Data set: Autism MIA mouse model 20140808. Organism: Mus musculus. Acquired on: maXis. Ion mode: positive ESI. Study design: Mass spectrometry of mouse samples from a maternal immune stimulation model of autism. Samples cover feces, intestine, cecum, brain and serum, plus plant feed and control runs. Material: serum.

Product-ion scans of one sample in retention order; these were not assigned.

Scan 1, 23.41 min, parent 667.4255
| MZ | Abund |
| --- | --- |
| 667.4244 | 100 |
| 136.0891 | 20 |
| 269.1071 | 14 |
| 195.0091 | 14 |
| 438.2555 | 14 |
| 133.0880 | 13 |
| 564.7753 | 13 |
| 592.7000 | 13 |
| 651.7325 | 12 |
| 570.4222 | 12 |
| 424.8352 | 11 |
| 665.3830 | 11 |
| 595.3412 | 11 |
| 287.1412 | 10 |
| 462.9371 | 10 |
| 396.3412 | 10 |
| 644.7763 | 10 |
| 554.2210 | 10 |
| 574.7950 | 10 |
| 528.8422 | 9 |
| 168.1679 | 7 |
| 286.9896 | 7 |
| 401.1297 | 7 |
| 554.7689 | 7 |
| 597.1426 | 7 |
| 604.7419 | 7 |
| 314.3134 | 7 |
| 664.1570 | 7 |

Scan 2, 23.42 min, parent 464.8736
| MZ | Abund |
| --- | --- |
| 463.2847 | 100 |
| 224.1284 | 66 |
| 389.7028 | 59 |
| 212.9299 | 58 |
| 462.2535 | 58 |
| 441.7519 | 57 |
| 462.9414 | 50 |
| 359.8750 | 46 |
| 368.8819 | 46 |
| 427.9146 | 46 |
| 385.2993 | 45 |
| 409.8343 | 45 |
| 426.2175 | 45 |
| 97.8638 | 44 |
| 292.1293 | 43 |
| 348.0834 | 43 |
| 231.1001 | 42 |
| 173.1003 | 41 |
| 272.9109 | 41 |
| 339.1451 | 41 |
| 410.3256 | 41 |
| 442.2901 | 41 |
| 161.1187 | 39 |
| 329.9005 | 39 |
| 327.8847 | 38 |
| 426.8664 | 37 |
| 310.3390 | 36 |
| 462.7752 | 36 |

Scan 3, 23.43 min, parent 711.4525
| MZ | Abund |
| --- | --- |
| 711.4450 | 100 |
| 600.2371 | 29 |
| 609.6271 | 26 |
| 596.3996 | 24 |
| 177.1051 | 23 |
| 431.1540 | 23 |
| 709.4420 | 23 |
| 277.8606 | 19 |
| 660.7437 | 19 |
| 652.9313 | 18 |
| 411.1519 | 17 |
| 620.1195 | 16 |
| 447.8275 | 15 |
| 668.5717 | 15 |
| 574.7714 | 14 |
| 631.0410 | 14 |
| 641.8262 | 14 |
| 691.3123 | 14 |
| 582.8322 | 13 |
| 687.6262 | 13 |
| 700.2341 | 13 |
| 675.7529 | 12 |
| 709.3967 | 10 |
| 661.8380 | 9 |
| 666.9120 | 8 |
| 667.6979 | 5 |
| 503.6967 | 3 |
| 635.1236 | 3 |

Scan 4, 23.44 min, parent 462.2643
| MZ | Abund |
| --- | --- |
| 462.2579 | 100 |
| 459.9686 | 71 |
| 414.9061 | 52 |
| 312.0755 | 40 |
| 409.8425 | 40 |
| 281.0050 | 39 |
| 333.1591 | 39 |
| 231.1183 | 38 |
| 177.1077 | 37 |
| 418.2828 | 37 |
| 370.8783 | 34 |
| 370.9587 | 34 |
| 415.9436 | 34 |
| 455.0689 | 34 |
| 460.5531 | 34 |
| 217.1229 | 33 |
| 451.2255 | 32 |
| 460.6939 | 32 |
| 350.8677 | 31 |
| 439.3887 | 31 |
| 358.9703 | 30 |
| 273.3415 | 29 |
| 445.1007 | 29 |
| 351.8703 | 28 |
| 441.2329 | 28 |
| 426.8542 | 27 |
| 428.8367 | 27 |
| 381.1344 | 27 |

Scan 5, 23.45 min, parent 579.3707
| MZ | Abund |
| --- | --- |
| 579.3684 | 100 |
| 530.1187 | 9 |
| 177.0891 | 8 |
| 187.1103 | 8 |
| 359.8711 | 8 |
| 461.9963 | 8 |
| 381.9149 | 7 |
| 436.7748 | 7 |
| 541.7649 | 7 |
| 397.8825 | 7 |
| 130.1519 | 7 |
| 410.8090 | 7 |
| 462.8814 | 7 |
| 254.1370 | 7 |
| 295.1789 | 7 |
| 393.9260 | 7 |
| 253.0793 | 7 |
| 372.8605 | 7 |
| 375.2564 | 7 |
| 577.3303 | 7 |
| 262.1074 | 7 |
| 366.8758 | 7 |
| 548.2405 | 7 |
| 307.1385 | 6 |
| 397.8190 | 6 |
| 513.7245 | 6 |
| 557.3054 | 6 |
| 536.3127 | 6 |

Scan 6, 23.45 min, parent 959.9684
| MZ | Abund |
| --- | --- |
| 959.9651 | 100 |
| 426.1805 | 19 |
| 939.1604 | 18 |
| 218.0966 | 16 |
| 766.1027 | 15 |
| 807.6598 | 14 |
| 255.1555 | 14 |
| 832.6068 | 14 |
| 876.6779 | 14 |
| 661.7148 | 12 |
| 882.7821 | 12 |
| 578.7921 | 10 |
| 822.8642 | 7 |
| 949.3890 | 7 |

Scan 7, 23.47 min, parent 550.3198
| MZ | Abund |
| --- | --- |
| 550.3148 | 100 |
| 507.2881 | 80 |
| 445.0711 | 79 |
| 449.3645 | 65 |
| 364.3588 | 64 |
| 525.9241 | 64 |
| 452.0197 | 61 |
| 527.2520 | 61 |
| 275.1129 | 60 |
| 152.9414 | 59 |
| 430.3572 | 59 |
| 526.6175 | 57 |
| 542.9504 | 57 |
| 408.8766 | 55 |
| 528.2752 | 54 |
| 455.1493 | 53 |
| 548.3197 | 53 |
| 543.7568 | 50 |
| 540.8581 | 49 |
| 548.2755 | 49 |
| 477.2701 | 47 |
| 477.3326 | 47 |
| 547.2167 | 47 |
| 434.2352 | 46 |
| 196.9437 | 45 |
| 414.8370 | 45 |
| 509.9950 | 45 |
| 529.8165 | 45 |

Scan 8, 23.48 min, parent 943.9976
| MZ | Abund |
| --- | --- |
| 944.0040 | 100 |
| 865.6739 | 46 |
| 915.5876 | 44 |
| 694.3479 | 42 |
| 625.3196 | 40 |
| 686.8337 | 32 |
| 789.7675 | 30 |
| 695.0554 | 29 |
| 730.7195 | 29 |
| 831.5173 | 27 |
| 778.5032 | 19 |
| 792.7207 | 18 |
| 777.7987 | 16 |
| 760.1321 | 15 |
| 886.0053 | 5 |

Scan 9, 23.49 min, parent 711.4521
| MZ | Abund |
| --- | --- |
| 711.4423 | 100 |
| 620.5156 | 54 |
| 690.9097 | 53 |
| 328.9370 | 52 |
| 265.0970 | 48 |
| 363.1946 | 46 |
| 709.4139 | 39 |
| 650.7380 | 38 |
| 623.2578 | 36 |
| 597.7599 | 32 |
| 326.2054 | 31 |
| 616.8853 | 31 |
| 648.7461 | 31 |
| 634.7878 | 28 |
| 679.7025 | 27 |
| 584.7394 | 26 |
| 646.7724 | 26 |
| 664.9517 | 26 |
| 668.7772 | 26 |
| 624.7877 | 25 |
| 698.7036 | 25 |
| 627.0562 | 25 |
| 633.7462 | 23 |
| 518.8074 | 22 |
| 294.8921 | 21 |
| 655.6982 | 21 |
| 669.7289 | 20 |
| 512.1890 | 18 |

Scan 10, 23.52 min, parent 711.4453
| MZ | Abund |
| --- | --- |
| 711.4554 | 100 |
| 517.9205 | 38 |
| 494.3203 | 37 |
| 536.7877 | 35 |
| 447.0076 | 33 |
| 420.1680 | 31 |
| 597.8430 | 31 |
| 692.4163 | 31 |
| 658.0378 | 30 |
| 255.0351 | 29 |
| 565.9389 | 29 |
| 538.3690 | 29 |
| 597.7263 | 29 |
| 675.9755 | 29 |
| 689.9227 | 29 |
| 191.1219 | 28 |
| 626.7230 | 28 |
| 293.1262 | 27 |
| 618.7539 | 24 |
| 698.1890 | 24 |
| 557.7708 | 23 |
| 576.2791 | 23 |
| 650.1907 | 23 |
| 581.2397 | 22 |
| 630.3522 | 22 |
| 267.1343 | 21 |
| 697.0126 | 21 |
| 565.7828 | 21 |

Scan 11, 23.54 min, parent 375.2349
| MZ | Abund |
| --- | --- |
| 375.2398 | 100 |
| 336.8759 | 42 |
| 126.0472 | 36 |
| 355.2842 | 34 |
| 353.1961 | 31 |
| 231.0530 | 30 |
| 290.8972 | 28 |
| 278.9290 | 27 |
| 336.2004 | 25 |
| 338.8855 | 23 |
| 372.8955 | 23 |
| 262.1077 | 22 |
| 331.9916 | 22 |
| 288.8727 | 21 |
| 354.8946 | 20 |
| 318.8515 | 19 |
| 373.1913 | 19 |
| 314.9098 | 17 |
| 343.1745 | 16 |
| 369.8797 | 14 |
| 161.1113 | 12 |
| 330.3958 | 12 |
| 226.2143 | 10 |
| 305.1627 | 10 |
| 164.8504 | 7 |
| 305.9204 | 4 |
| 364.3857 | 4 |

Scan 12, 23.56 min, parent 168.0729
| MZ | Abund |
| --- | --- |
| 125.9913 | 100 |
| 154.9819 | 51 |
| 168.0699 | 50 |
| 143.9970 | 45 |
| 161.9653 | 42 |
| 134.0462 | 41 |
| 141.0394 | 41 |
| 148.0386 | 41 |
| 148.0192 | 40 |
| 150.0023 | 38 |
| 134.9363 | 37 |
| 139.0533 | 36 |
| 124.9911 | 34 |
| 145.0130 | 33 |
| 143.8636 | 31 |
| 157.0134 | 30 |
| 162.1526 | 30 |
| 130.0085 | 28 |
| 153.0226 | 27 |
| 152.9537 | 24 |
| 126.8655 | 16 |
| 51.9462 | 13 |
| 159.0607 | 13 |

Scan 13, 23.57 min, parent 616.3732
| MZ | Abund |
| --- | --- |
| 616.3705 | 100 |
| 257.1606 | 32 |
| 133.0856 | 29 |
| 614.3788 | 28 |
| 372.1621 | 28 |
| 585.3694 | 26 |
| 325.1826 | 26 |
| 130.0885 | 25 |
| 614.2950 | 25 |
| 351.2327 | 24 |
| 428.8407 | 24 |
| 530.8424 | 24 |
| 482.2151 | 24 |
| 517.2686 | 24 |
| 497.3130 | 22 |
| 508.8373 | 21 |
| 526.0611 | 21 |
| 177.1073 | 21 |
| 560.7328 | 21 |
| 265.1617 | 20 |
| 423.0870 | 20 |
| 229.0611 | 19 |
| 376.2086 | 19 |
| 338.2303 | 19 |
| 554.8063 | 18 |
| 562.8207 | 18 |
| 133.1154 | 17 |
| 349.1452 | 17 |

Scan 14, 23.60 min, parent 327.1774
| MZ | Abund |
| --- | --- |
| 327.1771 | 100 |
| 117.0042 | 30 |
| 240.1310 | 29 |
| 292.0374 | 28 |
| 151.1123 | 27 |
| 285.2808 | 26 |
| 301.1565 | 25 |
| 236.9708 | 22 |
| 296.9271 | 22 |
| 302.9328 | 21 |
| 302.0336 | 20 |
| 170.9590 | 20 |
| 216.0107 | 19 |
| 325.0892 | 19 |
| 180.0487 | 18 |
| 226.9682 | 18 |
| 261.9303 | 18 |
| 280.9081 | 18 |
| 283.9021 | 16 |
| 216.0780 | 15 |
| 315.8239 | 15 |
| 189.0409 | 14 |
| 242.9525 | 12 |
| 275.1160 | 12 |
| 275.0929 | 10 |
| 237.2494 | 3 |

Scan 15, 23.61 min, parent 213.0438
| MZ | Abund |
| --- | --- |
| 124.9779 | 100 |
| 202.0684 | 100 |
| 152.9891 | 95 |
| 170.9931 | 86 |
| 195.0334 | 73 |
| 213.0404 | 71 |
| 111.0531 | 57 |
| 142.9847 | 57 |
| 153.0227 | 57 |
| 193.0013 | 53 |
| 169.0078 | 51 |
| 198.9611 | 51 |
| 54.0525 | 46 |
| 201.0730 | 46 |
| 116.9614 | 45 |
| 157.0136 | 45 |
| 98.9548 | 44 |
| 189.0056 | 44 |
| 159.0282 | 42 |
| 185.0148 | 42 |
| 115.9764 | 40 |
| 163.1063 | 40 |
| 156.9737 | 38 |
| 179.0263 | 38 |
| 200.1042 | 38 |
| 110.9944 | 37 |
| 170.0168 | 37 |
| 145.0467 | 36 |

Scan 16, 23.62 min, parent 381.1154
| MZ | Abund |
| --- | --- |
| 295.0438 | 100 |
| 277.0336 | 83 |
| 381.1160 | 82 |
| 198.9891 | 36 |
| 363.1060 | 36 |
| 111.0845 | 35 |
| 285.1297 | 30 |
| 303.1427 | 30 |
| 133.0078 | 28 |
| 236.1240 | 27 |
| 253.0310 | 27 |
| 379.0800 | 27 |
| 170.9957 | 27 |
| 203.0204 | 27 |
| 235.0145 | 27 |
| 259.0352 | 27 |
| 285.1671 | 27 |
| 306.8811 | 27 |
| 233.0450 | 26 |
| 283.1482 | 26 |
| 352.1541 | 26 |
| 217.0762 | 25 |
| 239.0080 | 25 |
| 277.0692 | 25 |
| 218.0674 | 25 |
| 261.0883 | 25 |
| 317.1210 | 25 |
| 225.0733 | 24 |

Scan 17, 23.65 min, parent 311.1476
| MZ | Abund |
| --- | --- |
| 311.1449 | 100 |
| 294.9210 | 45 |
| 258.8947 | 35 |
| 240.1223 | 28 |
| 278.9989 | 24 |
| 210.9993 | 23 |
| 221.9075 | 22 |
| 166.9199 | 22 |
| 261.8987 | 22 |
| 233.9415 | 19 |
| 257.9044 | 19 |
| 295.1453 | 19 |
| 266.0663 | 19 |
| 293.0583 | 19 |
| 286.9050 | 19 |
| 227.0196 | 18 |
| 233.0360 | 17 |
| 265.8425 | 17 |
| 143.0017 | 16 |
| 268.0289 | 16 |
| 309.1367 | 16 |
| 213.0551 | 16 |
| 276.9169 | 15 |
| 290.9786 | 15 |
| 62.9874 | 15 |
| 309.1173 | 14 |
| 256.8932 | 13 |
| 268.9282 | 13 |

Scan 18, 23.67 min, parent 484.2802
| MZ | Abund |
| --- | --- |
| 484.2852 | 100 |
| 392.8220 | 50 |
| 275.1592 | 38 |
| 398.8631 | 38 |
| 275.0669 | 36 |
| 314.2749 | 36 |
| 482.2867 | 36 |
| 481.8094 | 35 |
| 163.0300 | 33 |
| 467.9221 | 33 |
| 189.1259 | 32 |
| 233.0692 | 31 |
| 299.9056 | 31 |
| 131.0656 | 30 |
| 224.1404 | 30 |
| 147.0677 | 30 |
| 451.7411 | 30 |
| 455.2770 | 30 |
| 326.9458 | 29 |
| 482.2373 | 29 |
| 246.1494 | 28 |
| 393.8356 | 28 |
| 239.1155 | 28 |
| 436.2517 | 28 |
| 481.5301 | 28 |
| 308.2619 | 27 |
| 347.0308 | 27 |
| 445.7933 | 26 |

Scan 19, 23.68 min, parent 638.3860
| MZ | Abund |
| --- | --- |
| 638.3786 | 100 |
| 221.1376 | 54 |
| 635.8850 | 50 |
| 272.1656 | 48 |
| 172.0789 | 46 |
| 235.1622 | 46 |
| 594.3419 | 45 |
| 549.2932 | 44 |
| 535.2540 | 42 |
| 600.4218 | 41 |
| 164.1285 | 41 |
| 141.0936 | 39 |
| 597.5117 | 39 |
| 299.1378 | 38 |
| 286.1951 | 37 |
| 449.1663 | 37 |
| 585.0276 | 37 |
| 479.2851 | 36 |
| 607.3507 | 36 |
| 215.1262 | 35 |
| 284.9988 | 35 |
| 592.3367 | 33 |
| 545.1301 | 32 |
| 556.5497 | 32 |
| 635.3582 | 32 |
| 410.8452 | 32 |
| 565.4464 | 32 |
| 592.0367 | 32 |

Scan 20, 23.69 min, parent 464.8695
| MZ | Abund |
| --- | --- |
| 463.2879 | 100 |
| 462.2617 | 98 |
| 462.7816 | 67 |
| 292.8943 | 62 |
| 233.0720 | 49 |
| 342.1397 | 47 |
| 387.2766 | 44 |
| 347.2268 | 43 |
| 401.1653 | 43 |
| 102.0684 | 42 |
| 323.0275 | 42 |
| 383.1398 | 42 |
| 387.8873 | 42 |
| 431.1206 | 42 |
| 463.2361 | 42 |
| 147.1013 | 41 |
| 344.1176 | 41 |
| 298.1379 | 39 |
| 351.3704 | 38 |
| 378.3520 | 38 |
| 214.0426 | 37 |
| 382.3346 | 37 |
| 417.8718 | 36 |
| 167.0454 | 35 |
| 428.8569 | 35 |
| 355.0477 | 34 |
| 460.6722 | 34 |
| 462.9412 | 34 |

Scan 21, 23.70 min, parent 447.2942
| MZ | Abund |
| --- | --- |
| 447.2982 | 100 |
| 238.1508 | 48 |
| 435.2343 | 45 |
| 253.1394 | 44 |
| 429.8581 | 44 |
| 112.9870 | 42 |
| 197.0693 | 41 |
| 191.1382 | 40 |
| 319.1544 | 38 |
| 252.1028 | 37 |
| 271.1201 | 37 |
| 330.3809 | 36 |
| 339.1999 | 34 |
| 363.1110 | 34 |
| 408.3622 | 33 |
| 410.8331 | 33 |
| 257.1285 | 32 |
| 317.1328 | 32 |
| 407.8640 | 31 |
| 296.8758 | 29 |
| 430.0890 | 29 |
| 136.9929 | 29 |
| 310.0202 | 29 |
| 321.1539 | 28 |
| 387.8912 | 28 |
| 410.2126 | 27 |
| 412.8790 | 27 |
| 203.0598 | 26 |

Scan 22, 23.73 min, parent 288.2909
| MZ | Abund |
| --- | --- |
| 288.2896 | 100 |
| 229.1454 | 57 |
| 240.1280 | 43 |
| 116.1519 | 41 |
| 203.0598 | 41 |
| 266.0885 | 41 |
| 201.0051 | 39 |
| 176.8457 | 38 |
| 247.0641 | 38 |
| 191.9418 | 37 |
| 236.8851 | 35 |
| 234.2027 | 35 |
| 163.0096 | 34 |
| 115.0786 | 33 |
| 186.9226 | 33 |
| 220.9248 | 33 |
| 231.0667 | 32 |
| 118.8569 | 31 |
| 182.1041 | 31 |
| 198.9383 | 31 |
| 237.8839 | 30 |
| 242.9122 | 29 |
| 265.0817 | 28 |
| 206.8830 | 27 |
| 230.8945 | 26 |
| 271.0383 | 26 |
| 236.9678 | 25 |
| 278.8589 | 25 |

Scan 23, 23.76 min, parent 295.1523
| MZ | Abund |
| --- | --- |
| 295.1522 | 100 |
| 234.9505 | 18 |
| 215.9550 | 15 |
| 215.9228 | 14 |
| 269.9097 | 14 |
| 185.9531 | 13 |
| 124.0368 | 13 |
| 134.0275 | 13 |
| 175.0335 | 12 |
| 181.8812 | 12 |
| 219.9266 | 12 |
| 271.9160 | 12 |
| 221.9275 | 12 |
| 258.8113 | 12 |
| 157.0555 | 11 |
| 191.0664 | 11 |
| 237.0991 | 11 |
| 178.9885 | 11 |
| 216.9367 | 10 |
| 190.9730 | 10 |
| 181.9724 | 10 |
| 198.9485 | 10 |
| 212.9117 | 10 |
| 266.1043 | 10 |
| 270.9495 | 10 |
| 278.1882 | 9 |
| 158.9221 | 9 |
| 222.9477 | 9 |

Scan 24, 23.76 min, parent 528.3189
| MZ | Abund |
| --- | --- |
| 528.3158 | 100 |
| 490.4714 | 20 |
| 481.1363 | 18 |
| 525.7956 | 17 |
| 235.1527 | 17 |
| 526.2495 | 17 |
| 271.1983 | 16 |
| 327.1859 | 16 |
| 481.6817 | 16 |
| 133.0856 | 16 |
| 177.1126 | 16 |
| 293.7010 | 16 |
| 434.8646 | 16 |
| 361.7931 | 15 |
| 507.2856 | 15 |
| 526.6440 | 15 |
| 462.2520 | 15 |
| 317.1146 | 14 |
| 476.7933 | 14 |
| 452.9411 | 14 |
| 512.2949 | 14 |
| 157.0555 | 14 |
| 468.1921 | 13 |
| 337.1116 | 13 |
| 506.8154 | 12 |
| 131.0644 | 11 |
| 221.1403 | 11 |
| 481.0927 | 11 |

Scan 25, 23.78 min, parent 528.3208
| MZ | Abund |
| --- | --- |
| 528.3140 | 100 |
| 503.2456 | 16 |
| 264.1717 | 15 |
| 526.7907 | 15 |
| 195.1118 | 13 |
| 177.1147 | 12 |
| 191.1189 | 12 |
| 465.8936 | 12 |
| 493.2900 | 12 |
| 466.8254 | 12 |
| 133.0878 | 11 |
| 421.8157 | 11 |
| 235.1403 | 11 |
| 243.1354 | 11 |
| 469.2947 | 11 |
| 127.0760 | 10 |
| 484.7595 | 10 |
| 524.7754 | 10 |
| 362.8988 | 10 |
| 439.7843 | 10 |
| 525.2994 | 9 |
| 180.0651 | 9 |
| 435.0185 | 9 |
| 189.1147 | 9 |
| 417.6970 | 9 |
| 159.1358 | 9 |
| 525.3358 | 9 |
| 295.1583 | 8 |

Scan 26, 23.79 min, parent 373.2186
| MZ | Abund |
| --- | --- |
| 373.2235 | 100 |
| 354.8914 | 80 |
| 315.9370 | 48 |
| 222.9717 | 42 |
| 264.9026 | 41 |
| 304.1557 | 41 |
| 319.6661 | 40 |
| 180.9520 | 37 |
| 193.0673 | 37 |
| 337.9705 | 37 |
| 353.1692 | 37 |
| 263.0611 | 35 |
| 346.8637 | 35 |
| 163.0374 | 35 |
| 183.1063 | 34 |
| 103.0390 | 33 |
| 176.9277 | 31 |
| 285.0995 | 30 |
| 254.8855 | 29 |
| 334.8741 | 29 |
| 371.1461 | 29 |
| 289.8937 | 28 |
| 307.0409 | 27 |
| 243.0889 | 26 |
| 112.9891 | 25 |
| 141.0535 | 25 |
| 245.0397 | 25 |
| 317.1221 | 25 |

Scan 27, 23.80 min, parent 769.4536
| MZ | Abund |
| --- | --- |
| 769.4573 | 100 |
| 438.1512 | 36 |
| 149.1171 | 28 |
| 274.0912 | 27 |
| 683.3201 | 27 |
| 536.4783 | 26 |
| 608.7529 | 26 |
| 134.9986 | 25 |
| 759.6601 | 24 |
| 673.3818 | 23 |
| 318.1357 | 23 |
| 305.1379 | 22 |
| 509.9005 | 21 |
| 753.3705 | 21 |
| 654.5372 | 20 |
| 694.1273 | 18 |
| 697.4159 | 17 |
| 732.7198 | 17 |
| 634.6771 | 16 |
| 704.4122 | 16 |
| 366.1409 | 15 |
| 467.1993 | 14 |
| 642.6772 | 12 |
| 767.4404 | 12 |
| 767.9087 | 9 |

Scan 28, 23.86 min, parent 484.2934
| MZ | Abund |
| --- | --- |
| 484.2921 | 100 |
| 428.8711 | 22 |
| 94.0732 | 14 |
| 481.2818 | 14 |
| 481.8394 | 14 |
| 191.1244 | 13 |
| 240.1433 | 13 |
| 446.8629 | 13 |
| 279.1279 | 12 |
| 367.0204 | 12 |
| 482.2698 | 12 |
| 207.0546 | 12 |
| 412.3135 | 11 |
| 205.1363 | 11 |
| 255.1141 | 11 |
| 375.8806 | 11 |
| 327.1719 | 11 |
| 349.9294 | 11 |
| 388.8669 | 11 |
| 211.8894 | 11 |
| 264.1685 | 10 |
| 460.7361 | 10 |
| 462.7700 | 10 |
| 418.4532 | 10 |
| 453.0220 | 10 |
| 331.9658 | 10 |
| 477.2759 | 10 |
| 392.8398 | 9 |

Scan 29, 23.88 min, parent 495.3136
| MZ | Abund |
| --- | --- |
| 414.3590 | 100 |
| 266.1728 | 97 |
| 493.2900 | 93 |
| 257.1413 | 90 |
| 159.0631 | 87 |
| 224.1342 | 85 |
| 491.9613 | 85 |
| 471.8008 | 84 |
| 206.1400 | 82 |
| 210.1361 | 78 |
| 320.9152 | 78 |
| 433.9077 | 78 |
| 187.1102 | 76 |
| 217.0700 | 72 |
| 402.8756 | 72 |
| 216.1306 | 69 |
| 424.8308 | 69 |
| 246.1116 | 68 |
| 381.8681 | 68 |
| 391.8448 | 66 |
| 101.0864 | 65 |
| 245.1300 | 65 |
| 147.0940 | 60 |
| 191.1216 | 60 |
| 297.1259 | 60 |
| 389.1807 | 60 |
| 418.2376 | 60 |
| 478.3017 | 60 |

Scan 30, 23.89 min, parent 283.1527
| MZ | Abund |
| --- | --- |
| 283.1490 | 100 |
| 221.9455 | 49 |
| 223.1677 | 48 |
| 123.1130 | 41 |
| 266.9259 | 41 |
| 165.0315 | 33 |
| 167.0274 | 32 |
| 249.1436 | 29 |
| 194.9090 | 29 |
| 158.0990 | 27 |
| 78.0369 | 26 |
| 139.1142 | 26 |
| 174.0092 | 26 |
| 212.9211 | 26 |
| 244.9463 | 26 |
| 256.0996 | 26 |
| 191.1436 | 26 |
| 180.9279 | 25 |
| 196.9520 | 24 |
| 216.9410 | 24 |
| 245.0677 | 24 |
| 217.1637 | 23 |
| 230.9185 | 21 |
| 208.9531 | 18 |
| 267.1143 | 18 |
